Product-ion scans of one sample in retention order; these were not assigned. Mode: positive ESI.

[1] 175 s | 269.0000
[
109.106:96
123.020:174
127.030:58
137.046:52
155.087:84
165.161:83
167.183:53
169.116:116
181.055:244
187.065:79
195.126:111
199.182:52
205.239:62
209.127:205
210.212:46
211.270:140
215.036:41
223.166:220
225.213:87
227.227:91
233.158:291
237.166:139
250.252:63
251.289:999
252.193:99
]

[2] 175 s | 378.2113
[
97.065:810
99.044:999
101.060:497
103.135:325
105.091:324
112.851:339
115.075:599
117.126:299
128.952:480
137.097:365
142.097:346
149.975:306
151.843:368
258.903:337
259.301:313
325.695:354
347.227:360
360.223:440
360.253:469
]

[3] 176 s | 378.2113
[
95.068:62
97.134:280
99.038:189
101.105:91
107.046:56
109.061:98
111.095:81
113.154:203
115.096:176
123.116:156
141.115:70
155.149:54
157.069:129
169.124:80
193.207:52
215.244:62
231.131:122
248.172:189
257.037:59
274.115:49
290.328:52
293.089:64
301.328:65
318.325:155
320.257:90
321.303:49
333.265:109
334.239:77
340.770:54
342.418:120
343.304:188
346.427:83
355.756:49
359.350:60
360.302:999
361.317:609
]

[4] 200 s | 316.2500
[
84.981:215
155.055:88
257.136:999
299.129:76
]

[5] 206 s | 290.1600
[
169.041:124
227.041:224
255.193:53
272.334:131
273.189:999
]

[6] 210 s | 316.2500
[
84.959:209
155.027:71
188.155:41
239.038:223
257.149:999
258.309:68
270.173:55
271.180:79
275.022:56
281.187:148
298.148:207
299.113:934
]

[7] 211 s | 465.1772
[
387.184:630
409.123:333
433.153:999
447.295:58
]

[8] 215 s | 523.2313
[
221.013:58
237.175:46
279.269:82
293.205:74
307.134:124
309.182:50
335.310:107
337.175:97
349.229:52
351.288:58
353.204:54
365.270:51
393.161:52
395.323:51
409.283:127
419.271:58
421.331:86
423.288:81
425.096:121
435.321:154
445.108:71
449.308:102
459.194:47
461.353:62
463.353:495
465.211:924
467.203:56
477.404:65
479.274:148
485.862:44
487.273:132
491.154:119
493.102:58
504.554:495
505.399:999
506.200:80
]

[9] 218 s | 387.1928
[
175.015:121
231.078:76
275.067:88
331.129:999
387.193:123
]

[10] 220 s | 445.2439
[
92.985:137
165.091:223
181.084:209
226.782:146
253.195:165
271.205:265
299.909:145
313.162:386
316.184:402
318.891:170
325.216:205
342.092:154
385.310:275
399.329:302
400.653:174
409.309:367
427.320:849
428.302:166
445.250:999
]

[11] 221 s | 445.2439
[
183.128:48
197.144:41
256.993:61
271.252:70
313.289:89
325.188:41
329.395:62
341.390:45
357.363:91
367.303:46
371.306:52
381.324:87
385.296:251
387.191:88
399.388:149
400.461:48
401.256:73
409.377:303
410.328:87
413.363:67
417.416:53
427.371:999
428.357:880
429.138:445
436.792:44
]

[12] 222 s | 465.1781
[
331.148:42
387.194:590
409.093:273
433.168:999
447.284:48
]

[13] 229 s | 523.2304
[
307.191:61
309.321:45
323.160:58
335.309:52
337.282:85
351.309:56
391.282:44
393.166:50
425.064:50
435.449:77
447.547:48
449.340:46
461.345:60
463.082:260
465.200:999
479.241:86
485.287:52
487.449:114
504.594:406
505.412:514
514.837:137
]

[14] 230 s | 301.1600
[
137.029:45
153.101:105
155.043:55
166.098:44
169.088:51
175.038:42
177.148:41
183.059:48
187.106:86
189.166:50
196.962:57
211.030:61
213.250:120
219.131:53
223.145:57
227.197:104
240.130:493
241.108:122
242.062:40
243.060:74
255.126:256
256.163:50
259.300:134
265.188:173
273.125:117
283.156:999
284.252:280
]

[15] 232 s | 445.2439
[
139.070:63
197.105:41
313.243:73
325.193:66
329.171:53
357.170:57
363.186:43
368.299:44
371.218:60
381.201:52
382.350:43
383.249:49
385.270:232
387.199:113
389.016:57
399.382:48
401.276:43
409.330:310
410.226:74
417.427:49
426.394:58
427.287:999
428.276:597
429.079:265
436.820:63
]

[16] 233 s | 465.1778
[
331.132:41
387.165:672
409.096:389
433.139:999
]

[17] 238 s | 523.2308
[
393.342:42
435.344:59
449.163:42
463.147:154
465.220:999
469.747:40
487.355:44
504.444:172
505.369:378
506.337:54
]

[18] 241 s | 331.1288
[
83.062:78
174.982:676
180.999:60
227.064:87
231.036:382
271.108:51
275.050:999
313.309:242
314.271:60
]

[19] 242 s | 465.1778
[
331.141:45
387.219:613
409.110:290
433.161:999
]

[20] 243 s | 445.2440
[
177.120:42
209.077:52
237.202:53
245.145:53
253.155:47
267.193:62
271.001:43
283.134:52
285.084:49
286.960:44
293.106:50
299.160:44
313.193:93
315.087:83
325.323:62
341.133:68
347.114:88
357.210:77
371.118:41
381.176:84
382.120:44
383.284:53
384.162:58
385.206:209
387.179:146
391.302:52
399.295:118
401.131:64
409.230:410
410.149:105
417.179:42
426.336:154
427.263:999
428.232:585
429.081:508
436.518:73
]

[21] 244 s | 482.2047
[
422.205:44
423.078:65
446.193:45
447.260:58
463.446:60
464.314:236
465.176:999
]

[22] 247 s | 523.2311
[
435.238:67
463.140:99
464.291:45
465.168:999
487.406:48
504.453:115
505.341:180
]

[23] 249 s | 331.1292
[
83.043:90
101.062:45
175.018:746
180.989:83
227.068:81
231.079:349
275.113:999
313.223:120
]

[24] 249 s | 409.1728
[
117.010:14
147.020:8
175.015:12
231.077:7
275.067:9
313.119:34
321.028:11
331.130:160
377.090:139
391.106:7
409.174:999
]

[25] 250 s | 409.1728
[
331.158:653
377.114:999
391.268:86
]

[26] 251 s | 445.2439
[
137.847:46
183.038:53
196.961:48
223.151:43
238.211:48
239.029:67
240.111:42
253.265:45
271.188:53
273.271:48
291.339:52
293.741:71
295.194:46
297.287:57
305.857:43
313.246:119
316.171:83
325.262:74
327.219:96
339.274:49
341.284:78
347.124:133
378.132:86
382.294:78
383.112:48
385.249:130
387.218:77
399.442:68
400.265:98
401.193:62
409.405:229
410.269:49
413.036:72
427.279:999
428.379:188
429.228:593
]

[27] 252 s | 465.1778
[
331.180:44
387.257:638
409.181:462
433.216:999
]

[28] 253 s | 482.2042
[
423.104:41
425.083:44
453.004:41
463.400:62
464.279:201
465.239:999
]

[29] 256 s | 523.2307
[
463.218:95
465.201:999
504.728:50
505.458:74
]

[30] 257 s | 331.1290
[
83.023:85
174.936:677
180.943:57
226.978:92
231.016:342
275.011:999
313.200:75
]

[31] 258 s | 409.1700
[
331.181:596
377.140:999
391.320:75
]

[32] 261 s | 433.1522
[
321.097:225
347.131:50
377.142:999
387.265:147
388.258:201
]

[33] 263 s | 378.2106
[
95.063:153
97.107:389
99.065:300
101.028:146
109.067:116
111.050:87
112.929:292
114.939:305
123.008:211
139.012:139
142.996:73
146.958:238
147.974:77
155.018:152
157.118:175
171.045:110
195.043:112
241.045:114
242.837:101
248.088:173
290.184:109
315.128:212
318.077:227
319.088:99
320.267:144
321.053:791
322.038:999
332.347:121
333.252:172
337.179:90
342.157:176
343.140:228
346.183:95
348.285:96
360.082:984
361.162:831
]

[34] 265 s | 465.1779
[
331.146:48
387.211:633
409.143:205
433.178:999
]

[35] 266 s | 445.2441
[
291.285:51
313.297:53
325.257:55
341.269:52
343.330:64
357.276:67
385.191:175
391.482:47
399.418:55
401.466:66
409.414:212
413.659:70
426.396:48
427.350:999
428.391:318
429.223:157
437.324:62
]

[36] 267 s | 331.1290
[
83.041:83
174.937:706
180.962:66
226.987:84
231.009:395
275.015:999
313.154:51
]

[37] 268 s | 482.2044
[
421.000:44
425.190:49
426.145:44
463.274:95
464.404:159
465.191:999
]

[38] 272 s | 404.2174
[
97.064:624
99.043:400
101.060:296
113.059:452
115.075:709
125.060:366
349.059:999
386.304:250
]

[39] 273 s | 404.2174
[
323.017:45
327.128:48
329.069:66
330.306:62
341.112:236
346.066:47
353.287:41
359.171:155
369.238:176
385.254:149
386.310:417
387.225:999
]

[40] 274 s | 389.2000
[
277.072:55
332.133:286
333.135:999
389.196:232
]

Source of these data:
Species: Homo sapiens
Acquired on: LTQ Velos ETD
Preparation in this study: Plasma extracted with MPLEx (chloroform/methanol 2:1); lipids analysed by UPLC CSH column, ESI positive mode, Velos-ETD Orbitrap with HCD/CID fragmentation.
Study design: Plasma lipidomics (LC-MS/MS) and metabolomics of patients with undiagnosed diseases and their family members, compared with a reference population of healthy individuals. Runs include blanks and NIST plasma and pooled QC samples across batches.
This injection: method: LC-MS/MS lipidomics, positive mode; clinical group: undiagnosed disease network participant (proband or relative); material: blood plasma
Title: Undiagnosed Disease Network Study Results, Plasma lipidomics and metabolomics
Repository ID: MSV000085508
